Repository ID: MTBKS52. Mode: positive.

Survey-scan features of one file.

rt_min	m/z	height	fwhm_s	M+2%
17.32	512.524	3.6e1	6	-
17.32	556.577	2.8e1	10	-
17.32	527.528	1.7e1	5	-
17.33	589.556	4.6e1	5	-
17.33	709.509	4.0e1	4	-
17.33	675.666	3.1e1	7	-
17.33	703.689	2.6e1	4	-
17.33	341.273	1.9e1	8	-
17.33	567.570	4.7e1	7	-
17.33	628.570	4.0e1	4	-
17.33	357.268	3.8e1	5	-
17.33	547.495	3.0e1	3	-
17.33	709.681	2.9e1	4	-
17.33	555.578	2.3e1	6	-
17.33	760.731	2.1e1	5	-
17.33	507.468	1.9e1	5	-
17.34	694.687	5.1e1	3	-
17.34	702.675	4.9e1	5	-
17.34	445.324	3.0e1	2	-
17.35	673.634	3.7e1	6	-
17.35	523.504	3.1e1	3	-
17.35	533.379	1.6e1	5	-
17.35	492.463	1.5e1	5	-
17.36	629.572	4.7e1	9	-
17.36	642.601	4.6e1	12	-
17.36	663.649	4.5e1	5	-
17.36	697.643	3.1e1	8	-
17.36	687.659	2.8e1	5	-
17.36	521.487	2.6e1	5	-
17.36	665.468	1.7e1	7	-
17.36	495.460	1.7e1	6	-
17.36	478.440	1.7e1	7	-
17.36	444.338	1.4e1	4	-
17.37	560.518	5.1e1	4	-
17.37	609.607	4.8e1	4	-
17.37	685.447	4.5e1	5	-
17.37	671.619	4.0e1	14	-
17.37	600.559	3.9e1	4	-
17.37	586.536	3.6e1	8	-
17.37	685.642	3.2e1	12	-
17.37	803.679	1.7e1	4	-
17.38	520.482	3.6e1	7	-
17.38	601.554	3.5e1	3	-
17.38	597.601	3.4e1	3	-
17.38	612.646	3.2e1	4	-
17.38	508.486	3.0e1	7	-
17.38	519.473	2.5e1	5	-
17.38	741.697	1.9e1	4	-
17.38	424.375	1.4e1	7	-
17.39	581.572	4.7e1	6	-
17.39	670.624	3.7e1	7	-
17.39	526.436	3.0e1	5	-
17.39	699.644	2.7e1	4	-
17.39	821.582	1.9e1	3	-
17.39	751.725	1.8e1	6	-
17.39	617.578	5.1e1	7	-
17.39	524.511	4.9e1	3	-
17.39	615.556	4.3e1	3	-
17.39	587.548	3.2e1	5	-
17.39	627.573	2.8e1	4	-
17.39	533.365	2.1e1	8	-
17.39	737.672	1.8e1	5	-
17.39	485.385	1.5e1	6	-
17.40	567.561	5.2e1	8	-
17.40	684.624	4.2e1	3	-
17.40	667.602	3.5e1	5	-
17.41	601.539	5.2e1	5	-
17.41	696.660	5.0e1	6	-
17.41	535.503	4.2e1	11	-
17.41	553.548	4.1e1	8	-
17.41	693.679	3.6e1	4	-
17.41	723.675	3.0e1	5	-
17.41	509.487	2.8e1	6	-
17.41	752.541	2.3e1	5	-
17.41	726.694	2.2e1	8	-
17.41	419.325	2.1e1	4	-
17.41	261.134	1.2e1	4	-
17.42	589.540	4.7e1	8	-
17.42	694.497	3.8e1	5	-
17.42	558.494	3.2e1	9	-
17.42	385.299	2.8e1	4	-
17.42	265.968	2.3e1	5	-
17.43	589.549	4.8e1	15	-
17.43	555.576	2.3e1	8	-
17.43	677.453	2.1e1	4	-
17.43	492.452	1.8e1	2	-
17.44	649.637	5.1e1	9	-
17.44	522.503	5.1e1	33	-
17.44	537.517	3.8e1	13	-
17.44	712.669	3.5e1	4	-
17.44	496.499	2.9e1	6	-
17.44	396.334	1.0e1	7	-
17.44	753.413	4.9e1	4	-
17.44	675.655	4.5e1	3	-
17.44	484.489	2.0e1	6	-
17.45	616.583	5.3e1	4	-
17.45	690.688	5.1e1	6	-
17.45	766.514	4.3e1	3	-
17.45	429.331	3.1e1	3	-
17.45	756.708	3.0e1	4	-
17.45	653.574	2.3e1	3	-
17.45	689.534	2.3e1	3	-
17.45	905.537	1.6e1	3	-
17.45	557.593	9.6e0	4	-
17.46	629.582	4.4e1	6	-
17.46	586.524	3.7e1	11	-
17.46	750.720	2.3e1	5	-
17.46	507.462	2.2e1	7	-
17.46	505.450	1.9e1	5	-
17.47	600.552	4.1e1	6	-
17.47	534.504	4.1e1	12	-
17.47	686.457	2.9e1	3	-
17.47	313.237	2.7e1	2	-
17.47	480.459	2.1e1	8	-
17.47	484.392	1.9e1	4	-
17.47	664.478	1.8e1	6	-
17.47	457.359	1.7e1	6	-
17.47	516.457	1.6e1	6	-
17.48	413.281	3.3e1	5	-
17.48	489.345	2.6e1	4	-
17.48	619.449	1.9e1	6	-
17.48	515.426	1.2e1	4	-
17.49	706.696	4.7e1	3	-
17.49	510.504	4.3e1	13	-
17.49	526.530	4.2e1	4	-
17.49	508.500	3.0e1	4	-
17.50	642.601	4.4e1	4	-
17.50	718.699	4.4e1	5	-
17.50	512.521	3.5e1	4	-
17.50	102.089	3.0e1	5	-
17.50	570.469	2.3e1	4	-
17.50	528.425	2.3e1	7	-
17.50	548.517	5.3e1	13	-
17.50	657.609	4.8e1	9	-
17.50	587.535	4.5e1	5	-
17.50	615.548	3.5e1	2	-
17.50	598.632	3.2e1	3	-
17.50	533.482	2.7e1	10	-
17.51	551.528	5.2e1	15	-
17.51	577.556	5.1e1	8	-
17.51	651.655	4.8e1	7	-
17.51	708.523	3.7e1	5	-
17.51	599.531	3.6e1	17	-
17.51	385.301	3.1e1	11	-
17.52	401.296	5.1e1	19	-
17.52	508.485	3.4e1	8	-
17.52	520.494	3.3e1	5	-
17.52	735.710	2.3e1	3	-
17.52	530.466	2.2e1	3	-
17.52	679.480	1.6e1	6	-
17.52	226.953	1.5e1	4	-
17.53	549.523	4.1e1	4	-
17.53	546.498	3.9e1	8	-
17.53	685.629	2.8e1	5	-
17.53	514.551	1.7e1	7	-
17.53	136.027	1.3e1	12	-
17.54	629.570	5.0e1	7	-
17.54	765.550	2.4e1	3	-
17.54	480.448	1.9e1	5	-
17.54	170.098	1.6e1	4	-
17.54	526.435	1.6e1	7	-
17.55	563.526	5.0e1	5	-
17.55	598.552	3.9e1	3	-
17.55	547.497	3.3e1	4	-
17.55	556.590	2.8e1	2	-
17.55	505.442	2.0e1	5	-
17.55	438.389	1.4e1	3	-
17.55	692.677	5.2e1	7	-
17.55	674.644	5.0e1	6	-
17.55	549.512	4.7e1	6	-
17.55	734.694	4.3e1	5	-
17.55	601.545	3.5e1	4	-
17.55	555.565	3.4e1	6	-
17.55	539.537	3.2e1	7	-
17.55	625.552	3.2e1	5	-
17.55	532.487	2.8e1	6	-
17.55	112.091	2.7e1	11	-
17.55	509.490	2.3e1	5	-
17.55	495.464	2.0e1	6	-
17.55	512.408	1.7e1	5	-
17.55	511.496	1.6e1	5	-
17.55	407.337	1.4e1	7	-
17.56	615.559	4.3e1	4	-
17.56	597.624	3.4e1	9	-
17.56	528.549	1.9e1	4	-
17.57	670.624	4.3e1	4	-
17.57	570.600	3.5e1	22	-
17.57	498.509	2.6e1	4	-
17.57	570.478	2.4e1	4	-
17.57	584.515	1.9e1	6	-
17.57	486.505	1.8e1	3	-
17.57	497.491	1.4e1	4	-
17.58	571.490	4.2e1	9	-
17.58	102.130	4.1e1	7	-
17.58	535.496	3.3e1	4	-
17.58	542.565	2.9e1	3	-
17.58	406.343	2.4e1	2	-
17.59	357.265	4.3e1	23	-
17.59	628.590	3.6e1	6	-
17.59	584.614	2.4e1	7	-
17.59	489.350	2.3e1	3	-
17.59	583.495	2.2e1	10	-
17.60	445.321	3.7e1	10	-
17.60	669.611	3.6e1	7	-
17.60	599.535	3.4e1	9	-
17.60	740.703	3.2e1	6	-
17.60	145.989	3.1e1	6	-
17.60	772.732	2.1e1	5	-
17.60	747.558	1.7e1	6	-
17.61	688.667	5.1e1	9	-
17.61	710.683	3.8e1	3	-
17.61	443.341	2.5e1	10	-
17.61	339.348	1.2e1	4	-
17.61	579.567	5.0e1	4	-
17.61	640.592	4.8e1	4	-
17.61	724.683	4.3e1	3	-
17.61	129.990	3.9e1	8	-
17.61	698.651	3.7e1	7	-
17.61	547.498	3.1e1	4	-
17.61	523.513	2.5e1	7	-
17.61	533.375	2.4e1	6	-
17.61	719.537	2.2e1	5	-
17.61	454.394	1.7e1	5	-
17.62	560.510	3.9e1	8	-
17.62	413.275	3.0e1	5	-
17.62	612.647	3.0e1	4	-
17.62	726.692	2.7e1	5	-
17.62	611.520	2.7e1	4	-
17.62	708.506	2.1e1	6	-
17.62	766.738	1.8e1	8	-
17.62	135.005	1.6e1	5	-
17.62	484.502	1.6e1	5	-
17.62	498.911	1.5e1	7	-
17.62	479.433	1.4e1	8	-
17.63	658.625	5.2e1	13	-
17.63	536.525	4.9e1	6	-
17.63	696.656	3.8e1	6	-
17.63	362.934	2.4e1	7	-
17.63	469.928	2.1e1	5	-
17.63	124.090	2.0e1	18	-
17.63	741.704	1.7e1	4	-
17.63	174.947	1.2e1	4	-
17.64	642.600	4.9e1	14	-
17.64	629.579	3.9e1	5	-
17.64	689.667	3.6e1	3	-
17.64	520.492	3.6e1	5	-
17.64	532.475	2.7e1	5	-
17.64	566.894	1.6e1	4	-
17.64	575.397	1.4e1	3	-
17.64	197.976	1.3e1	4	-
17.65	158.969	5.3e1	8	-
17.65	687.659	3.2e1	4	-
17.65	523.500	3.1e1	4	-
17.65	546.498	3.0e1	5	-
17.65	541.450	2.0e1	6	-
17.65	304.978	1.8e1	6	-
17.66	642.587	5.2e1	8	-
17.66	682.656	4.8e1	3	-
17.66	700.677	3.9e1	7	-
17.66	738.687	2.4e1	3	-
17.66	517.447	2.2e1	3	-
17.66	519.469	2.2e1	4	-
17.66	712.661	4.6e1	10	-
17.66	572.503	3.7e1	5	-
17.66	628.577	3.7e1	5	-
17.66	129.994	3.2e1	9	-
17.66	544.471	2.2e1	3	-
17.66	619.465	1.3e1	6	-
17.66	515.447	1.2e1	3	-
17.67	524.519	5.1e1	25	-
17.67	265.968	5.1e1	4	-
17.67	722.712	5.0e1	4	-
17.67	684.649	3.5e1	6	-
17.67	507.470	2.6e1	9	-
17.67	555.572	2.6e1	6	-
17.67	483.470	1.7e1	4	-
17.68	548.518	5.2e1	8	-
17.68	519.457	2.7e1	3	-
17.69	557.487	3.2e1	6	-
17.69	724.670	3.2e1	4	-
17.69	523.509	3.0e1	3	-
17.69	516.457	1.3e1	4	-
17.69	147.988	1.3e1	4	-
17.70	589.542	5.0e1	9	-
17.70	718.713	4.5e1	7	-
17.70	684.633	4.2e1	8	-
17.70	663.473	3.1e1	10	-
17.70	586.536	3.0e1	5	-
17.70	691.520	2.5e1	4	-
17.70	494.468	2.4e1	5	-
17.70	322.299	1.8e1	6	-
17.70	124.094	1.4e1	3	-
17.71	690.666	5.3e1	6	-
17.71	651.665	4.6e1	7	-
17.71	700.664	4.4e1	4	-
17.71	535.498	4.2e1	6	-
17.71	145.993	3.1e1	6	-
17.71	691.678	3.0e1	4	-
17.71	685.464	2.6e1	5	-
17.71	496.491	2.5e1	3	-
17.71	763.534	2.3e1	5	-
17.71	484.489	2.2e1	7	-
17.71	492.458	1.8e1	3	-
17.71	341.269	1.2e1	4	-
17.71	721.535	1.1e1	4	-
17.72	536.517	4.6e1	16	-
17.72	685.642	4.2e1	10	-
17.72	613.550	3.8e1	12	-
17.72	681.602	2.6e1	4	-
17.72	570.475	2.5e1	5	-
17.72	504.447	2.3e1	3	-
17.72	473.364	2.1e1	6	-
17.72	465.415	1.3e1	3	-
17.72	690.694	5.3e1	6	-
17.72	628.570	5.0e1	4	-
17.72	671.609	4.1e1	4	-
17.72	570.488	3.8e1	5	-
17.72	571.501	3.2e1	6	-
17.72	528.434	2.6e1	4	-
17.72	410.356	2.2e1	4	-
17.72	733.569	2.2e1	4	-
17.73	565.554	4.6e1	9	-
17.73	683.610	3.9e1	4	-
17.73	522.506	3.6e1	7	-
17.73	732.732	3.6e1	5	-
17.73	508.488	3.0e1	5	-
17.73	543.462	2.8e1	3	-
17.73	487.382	2.3e1	6	-
17.73	136.024	1.6e1	6	-
17.73	147.935	1.2e1	4	-
17.74	574.541	4.8e1	9	-
17.74	546.502	4.6e1	9	-
17.74	627.576	4.0e1	5	-
17.74	519.464	2.8e1	5	-
17.74	544.489	2.4e1	6	-
17.74	480.450	1.8e1	5	-
17.74	449.378	1.3e1	5	-
17.75	563.529	5.1e1	8	-
17.75	657.604	5.0e1	10	-
17.75	701.657	2.7e1	4	-
17.75	498.502	2.7e1	7	-
17.76	659.619	5.2e1	11	-
17.76	615.564	5.1e1	9	-
17.76	641.575	4.7e1	7	-
17.76	549.518	4.5e1	4	-
17.76	673.648	4.5e1	4	-
17.76	696.644	4.4e1	4	-
17.76	655.595	4.3e1	5	-
17.76	704.706	4.1e1	4	-
17.76	687.663	3.2e1	4	-
17.76	612.651	3.1e1	4	-
17.76	217.109	3.0e1	11	-
17.76	497.493	2.2e1	4	-
17.76	717.701	2.1e1	3	-
17.76	515.437	1.5e1	4	-
17.76	147.992	1.5e1	3	-
17.76	331.219	1.2e1	3	-
17.77	562.530	4.9e1	3	-
17.77	553.557	4.4e1	12	-
17.77	510.505	3.8e1	7	-
17.77	511.502	3.0e1	11	-
17.77	509.486	2.7e1	3	-
17.77	569.586	2.7e1	3	-
17.77	506.478	2.5e1	7	-
17.77	502.431	1.6e1	6	-
17.77	553.545	4.8e1	4	-
17.77	551.535	4.3e1	2	-
17.77	537.514	4.3e1	6	-
17.77	586.526	4.0e1	4	-
17.77	526.527	3.9e1	3	-
17.77	627.551	3.6e1	4	-
17.77	699.631	3.5e1	3	-
17.77	339.353	1.6e1	5	-
17.77	765.705	1.4e1	6	-
17.78	406.335	2.1e1	6	-
17.78	664.468	1.4e1	3	-
17.79	527.858	5.0e1	4	-
17.79	539.533	3.5e1	5	-
17.79	753.704	1.4e1	4	-
17.82	192.983	5.2e1	2	-
17.82	422.801	4.8e1	3	-
17.83	272.887	5.0e1	7	-
17.83	139.929	4.5e1	4	-
17.83	178.996	3.8e1	4	-
17.83	482.824	1.7e1	3	-
17.83	108.965	2.9e1	5	-
17.83	130.010	2.2e1	6	-
17.84	434.721	2.1e1	3	-
17.85	130.014	2.3e1	4	-
17.85	479.715	2.0e1	6	-
17.87	126.964	3.7e1	5	-
17.87	139.470	2.0e1	4	-
17.88	133.934	4.4e1	5	-
17.88	396.743	3.9e1	4	-
17.88	425.776	2.9e1	7	-
17.89	170.968	1.4e1	3	-
17.89	675.589	8.2e0	4	-
17.90	320.882	2.1e1	3	-
17.90	295.864	1.7e1	4	-
17.91	156.970	4.4e1	5	-
